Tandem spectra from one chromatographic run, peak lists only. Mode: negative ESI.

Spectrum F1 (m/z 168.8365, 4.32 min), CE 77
major (>15%)	86.9929, 152.0622, 168.8364

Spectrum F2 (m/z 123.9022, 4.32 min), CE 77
major (>15%)	123.9023
minor (<15%)	55.3163, 55.8255, 90.3450, 90.3526, 110.9164, 113.4354

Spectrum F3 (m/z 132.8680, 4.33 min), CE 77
major (>15%)	132.8681
minor (<15%)	65.0147, 91.0311, 106.0415

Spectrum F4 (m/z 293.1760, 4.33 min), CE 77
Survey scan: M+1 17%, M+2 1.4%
major (>15%)	220.1470, 221.1550, 236.1056
minor (<15%)	71.0140, 192.1158, 221.1821, 274.8817

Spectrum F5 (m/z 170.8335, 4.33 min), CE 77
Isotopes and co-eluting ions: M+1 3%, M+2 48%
major (>15%)	154.0692, 170.8331
minor (<15%)	157.0888

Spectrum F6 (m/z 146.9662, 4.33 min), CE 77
major (>15%)	61.9885
minor (<15%)	71.0504

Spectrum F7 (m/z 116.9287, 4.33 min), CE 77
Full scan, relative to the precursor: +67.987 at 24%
major (>15%)	99.9259, 116.9287
minor (<15%)	48.0550, 107.0099

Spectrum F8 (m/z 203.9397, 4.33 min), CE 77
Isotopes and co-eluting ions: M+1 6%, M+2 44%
major (>15%)	48.7037, 60.6767, 61.5074, 67.9641, 82.3641, 106.0413, 116.2660, 203.9395

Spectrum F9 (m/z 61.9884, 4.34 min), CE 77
major (>15%)	61.9885
minor (<15%)	45.9935

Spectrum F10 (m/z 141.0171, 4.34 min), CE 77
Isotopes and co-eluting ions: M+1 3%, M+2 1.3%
major (>15%)	59.0139

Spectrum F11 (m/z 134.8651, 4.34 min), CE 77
major (>15%)	134.8656
minor (<15%)	96.0563, 99.9261

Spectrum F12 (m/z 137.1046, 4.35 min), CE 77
major (>15%)	137.1047
minor (<15%)	41.0290, 97.9041, 124.1310

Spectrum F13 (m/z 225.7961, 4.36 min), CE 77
major (>15%)	125.9002, 127.8983
minor (<15%)	59.8129, 80.6512, 85.2855, 113.0707

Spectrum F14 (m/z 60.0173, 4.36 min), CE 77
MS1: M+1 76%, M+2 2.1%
major (>15%)	60.0173

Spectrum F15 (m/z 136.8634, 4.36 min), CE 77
major (>15%)	136.8630
minor (<15%)	50.0503, 92.9774, 93.0342, 109.1275

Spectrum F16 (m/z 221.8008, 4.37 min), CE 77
major (>15%)	123.9022, 221.8010
minor (<15%)	199.8055

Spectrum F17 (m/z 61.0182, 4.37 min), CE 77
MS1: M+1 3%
major (>15%)	61.0182

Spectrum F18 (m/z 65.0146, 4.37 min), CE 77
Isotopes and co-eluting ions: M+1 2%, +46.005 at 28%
major (>15%)	65.0147
minor (<15%)	54.6391

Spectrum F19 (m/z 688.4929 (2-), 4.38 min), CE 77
major (>15%)	253.2175, 255.2330
minor (<15%)	281.2494, 688.4968

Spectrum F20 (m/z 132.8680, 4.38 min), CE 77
major (>15%)	132.8681
minor (<15%)	44.0212, 44.9849, 46.9211, 97.8670, 110.1056

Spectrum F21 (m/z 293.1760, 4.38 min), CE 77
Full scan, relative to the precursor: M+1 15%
major (>15%)	220.1470, 221.1551, 236.1056
minor (<15%)	71.0141, 192.1162, 274.8810

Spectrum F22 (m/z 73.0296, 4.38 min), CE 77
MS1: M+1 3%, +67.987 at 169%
major (>15%)	73.0297
minor (<15%)	51.6025

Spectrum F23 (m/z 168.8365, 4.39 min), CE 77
major (>15%)	65.9572, 72.0094, 74.8939, 168.8367

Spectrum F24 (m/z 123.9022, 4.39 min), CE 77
major (>15%)	123.9023
minor (<15%)	41.0146, 82.0415, 86.0839, 94.0307, 97.8771

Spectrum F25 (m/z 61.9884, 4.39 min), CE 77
major (>15%)	61.9885
minor (<15%)	45.9935

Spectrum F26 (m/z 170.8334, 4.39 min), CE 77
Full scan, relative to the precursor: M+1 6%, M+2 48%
major (>15%)	154.0685, 170.8335
minor (<15%)	72.0099, 99.8776

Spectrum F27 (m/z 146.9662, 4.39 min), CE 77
major (>15%)	61.9885, 71.0503
minor (<15%)	45.9937

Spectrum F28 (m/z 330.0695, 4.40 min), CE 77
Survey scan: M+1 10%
major (>15%)	61.9887, 102.9916, 129.9976, 142.0062, 211.9586

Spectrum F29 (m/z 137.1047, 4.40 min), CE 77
major (>15%)	137.1047
minor (<15%)	59.0141, 94.9806

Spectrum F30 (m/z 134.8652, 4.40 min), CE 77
major (>15%)	134.8657
minor (<15%)	99.9261

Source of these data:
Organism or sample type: Escherichia coli
MS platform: Thermo Orbitrap Exploris 240
Strain: clinical isolate
Dose: 4x MIC
Time: 2 h
Material: bacterial cell pellet
Data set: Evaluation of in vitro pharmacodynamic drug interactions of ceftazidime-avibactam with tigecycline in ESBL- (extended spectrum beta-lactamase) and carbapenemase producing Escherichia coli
